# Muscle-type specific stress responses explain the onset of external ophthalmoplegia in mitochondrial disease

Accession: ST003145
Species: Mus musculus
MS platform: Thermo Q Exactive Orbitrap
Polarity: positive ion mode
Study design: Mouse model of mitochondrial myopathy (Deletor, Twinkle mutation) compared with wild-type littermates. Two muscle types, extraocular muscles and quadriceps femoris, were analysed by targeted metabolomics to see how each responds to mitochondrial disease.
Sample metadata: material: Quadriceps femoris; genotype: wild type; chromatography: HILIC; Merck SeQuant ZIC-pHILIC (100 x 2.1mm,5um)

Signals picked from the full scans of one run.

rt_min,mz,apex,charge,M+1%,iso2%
2.10,280.191,4.2e5,-,-,-
2.10,338.232,4.1e5,-,-,-
2.10,292.175,4.0e5,-,-,-
2.10,189.127,4.0e5,-,-,-
2.10,284.186,4.0e5,-,-,-
2.10,271.154,3.9e5,-,-,-
2.10,393.251,3.8e5,-,-,-
2.10,422.238,3.5e5,-,-,-
2.10,217.144,3.3e5,-,-,-
2.10,320.207,3.3e5,-,-,-
2.10,197.081,3.2e5,-,-,-
2.10,131.086,2.3e5,-,-,-
2.12,187.097,1.6e6,-,-,-
2.12,199.133,1.4e6,-,-,-
2.12,309.227,1.3e6,-,-,-
2.12,183.102,1.3e6,-,-,-
2.12,306.206,1.3e6,1,27,-
2.12,249.112,1.1e6,-,-,-
2.12,231.123,9.5e5,-,-,-
2.12,608.385,7.6e5,-,-,-
2.12,211.169,7.2e5,-,-,-
2.12,209.154,7.2e5,-,-,-
2.12,258.207,5.8e5,-,-,-
2.12,323.147,5.6e5,-,-,-
2.12,201.149,4.7e5,-,-,-
2.12,282.205,4.7e5,-,-,-
2.12,242.212,4.5e5,-,-,-
2.12,123.081,4.4e5,-,-,-
2.12,294.192,4.4e5,-,-,-
2.12,652.411,4.3e5,-,-,-
2.12,281.102,4.2e5,-,-,-
2.12,231.138,4.1e5,-,-,-
2.12,306.155,4.1e5,-,-,-
2.12,362.181,4.1e5,-,-,-
2.12,403.279,3.9e5,-,-,-
2.12,666.390,3.4e5,-,-,-
2.12,318.168,3.4e5,-,-,-
2.12,304.248,3.1e5,-,-,-
2.12,255.121,3.0e5,-,-,-
2.12,401.262,3.0e5,-,-,-
2.12,249.170,3.0e5,-,-,-
2.12,294.170,2.9e5,-,-,-
2.12,283.153,2.8e5,-,-,-
2.14,244.227,2.5e6,1,14,-
2.14,252.159,1.5e6,-,-,-
2.14,250.178,1.5e6,-,-,-
2.14,564.359,1.2e6,1,26,-
2.14,366.213,1.2e6,-,-,-
2.14,326.254,9.5e5,-,-,-
2.14,371.168,9.3e5,-,-,-
2.14,207.159,9.3e5,-,-,-
2.14,137.060,8.5e5,-,-,-
2.14,304.176,8.1e5,-,-,-
2.14,197.154,7.8e5,-,-,-
2.14,213.112,7.6e5,-,-,-
2.14,229.107,7.3e5,-,-,-
2.14,232.118,5.6e5,-,-,-
2.14,204.106,5.5e5,-,-,-
2.14,118.065,5.0e5,-,-,-
2.14,193.159,4.8e5,-,-,-
2.14,264.181,4.8e5,-,-,-
2.14,383.105,4.4e5,-,-,-
2.14,291.157,4.2e5,-,-,-
2.14,230.139,4.0e5,-,-,-
2.14,269.137,3.6e5,-,-,-
2.14,487.262,3.5e5,-,-,-
2.14,390.212,3.4e5,-,-,-
2.14,270.170,2.6e5,-,-,-
2.14,257.115,2.3e5,-,-,-
2.16,223.133,9.0e5,-,-,-
2.16,205.122,8.0e5,-,-,-
2.16,209.117,6.9e5,-,-,-
2.16,203.128,6.2e5,-,-,-
2.16,256.154,4.2e5,-,-,-
2.16,288.196,4.0e5,-,-,-
2.16,149.096,3.7e5,-,-,-
2.16,278.152,3.7e5,-,-,-
2.16,226.217,3.4e5,-,-,-
2.16,224.186,3.2e5,-,-,-
2.18,200.201,1.9e6,-,-,-
2.18,520.333,1.8e6,1,32,-
2.18,185.118,1.5e6,-,-,-
2.18,318.300,1.5e6,1,21,-
2.18,238.120,1.1e6,-,-,-
2.18,299.123,1.1e6,-,-,-
2.18,211.133,1.0e6,-,-,-
2.18,290.160,9.0e5,-,-,-
2.18,195.102,8.1e5,-,-,-
2.18,332.171,7.4e5,-,-,-
2.18,107.049,6.0e5,-,-,-
2.18,288.181,4.7e5,-,-,-
2.18,244.154,4.4e5,-,-,-
2.18,324.216,4.0e5,-,-,-
2.18,250.144,4.0e5,-,-,-
2.18,379.248,3.7e5,-,-,-
2.18,264.160,3.3e5,-,-,-
2.18,274.142,3.3e5,-,-,-
2.18,300.181,3.2e5,-,-,-
2.18,265.196,2.5e5,-,-,-
2.19,171.102,2.2e6,-,-,-
2.19,273.167,1.9e6,-,-,-
2.19,232.133,1.4e6,-,-,-
2.19,214.180,1.2e6,-,-,-
2.19,222.149,1.1e6,-,-,-
2.19,219.138,1.1e6,-,-,-
2.19,227.128,1.1e6,-,-,-
2.19,234.134,1.0e6,-,-,-
2.19,229.144,1.0e6,-,-,-
2.19,278.186,9.6e5,-,-,-
2.19,173.081,9.0e5,-,-,-
2.19,199.097,8.3e5,-,-,-
2.19,130.159,7.8e5,-,-,-
2.19,183.138,7.7e5,-,-,-
2.19,216.123,7.7e5,-,-,-
2.19,221.154,7.7e5,-,-,-
2.19,172.170,7.5e5,-,-,-
2.19,237.149,6.6e5,-,-,-
2.19,153.091,6.1e5,-,-,-
2.19,180.175,5.3e5,-,-,-
2.19,235.169,5.2e5,-,-,-
2.19,268.212,5.0e5,-,-,-
2.19,180.160,5.0e5,-,-,-
2.19,578.338,4.8e5,-,-,-
2.19,357.152,4.1e5,-,-,-
2.19,234.149,4.0e5,-,-,-
2.19,193.139,3.5e5,-,-,-
2.19,177.091,3.1e5,-,-,-
2.19,622.364,3.1e5,-,-,-
2.19,123.117,3.0e5,-,-,-
2.21,198.185,2.5e6,1,13,-
2.21,217.122,1.4e6,-,-,-
2.21,201.127,1.3e6,-,-,-
2.21,346.223,9.8e5,-,-,-
2.21,169.122,9.3e5,-,-,-
2.21,242.175,8.6e5,-,-,-
2.21,188.165,6.8e5,-,-,-
2.21,314.218,5.8e5,-,-,-
2.21,220.146,5.5e5,-,-,-
2.21,253.165,5.4e5,-,-,-
2.21,220.133,4.8e5,-,-,-
2.21,208.170,4.6e5,-,-,-
2.21,352.197,4.3e5,-,-,-
2.21,317.243,3.9e5,-,-,-
2.21,321.167,3.8e5,-,-,-
2.21,191.107,3.6e5,-,-,-
2.21,194.154,3.5e5,-,-,-
2.21,258.279,3.4e5,-,-,-
2.21,284.171,3.0e5,-,-,-
2.21,256.191,3.0e5,-,-,-
2.21,268.154,2.5e5,-,-,-
2.23,188.128,1.6e6,-,-,-
2.23,342.239,1.6e6,-,-,-
2.23,270.191,1.1e6,-,-,-
2.23,163.108,8.9e5,-,-,-
2.23,200.165,8.7e5,-,-,-
2.23,227.212,8.6e5,-,-,-
2.23,187.133,7.0e5,-,-,-
2.23,193.122,6.9e5,-,-,-
2.23,336.202,6.4e5,-,-,-
2.23,194.118,5.9e5,-,-,-
2.23,232.155,5.7e5,-,-,-
2.23,289.249,5.3e5,-,-,-
2.23,288.154,5.2e5,-,-,-
2.23,343.187,4.2e5,-,-,-
2.23,191.128,4.1e5,-,-,-
2.23,238.179,3.9e5,-,-,-
2.23,224.164,3.9e5,-,-,-
2.23,276.144,2.9e5,-,-,-
2.23,276.217,2.7e5,-,-,-
2.23,358.244,2.7e5,-,-,-
2.23,334.295,2.5e5,-,-,-
2.25,270.218,1.8e6,1,16,-
2.25,534.311,9.4e5,-,-,-
2.25,197.117,9.1e5,-,-,-
2.25,237.170,7.6e5,-,-,-
2.25,324.226,7.0e5,-,-,-
2.25,223.144,6.9e5,-,-,-
2.25,248.186,6.5e5,-,-,-
2.25,214.123,5.9e5,-,-,-
2.25,245.186,5.7e5,-,-,-
2.25,298.186,5.5e5,-,-,-
2.25,165.128,5.5e5,-,-,-
2.25,371.228,4.2e5,-,-,-
2.25,170.154,3.9e5,-,-,-
2.25,139.112,3.4e5,-,-,-
2.25,245.126,3.2e5,-,-,-
2.25,192.138,3.1e5,-,-,-
2.27,157.086,1.7e6,-,-,-
2.27,490.286,1.2e6,1,28,-
2.27,301.285,1.2e6,-,-,-
2.27,323.109,1.2e6,-,-,-
2.27,254.160,9.7e5,-,-,-
2.27,202.108,9.1e5,-,-,-
2.27,139.075,7.4e5,-,-,-
2.27,226.165,6.8e5,-,-,-
2.27,341.157,4.7e5,-,-,-
2.27,257.222,4.6e5,-,-,-
2.27,240.144,4.5e5,-,-,-
2.27,189.112,3.9e5,-,-,-
2.27,376.233,3.9e5,-,-,-
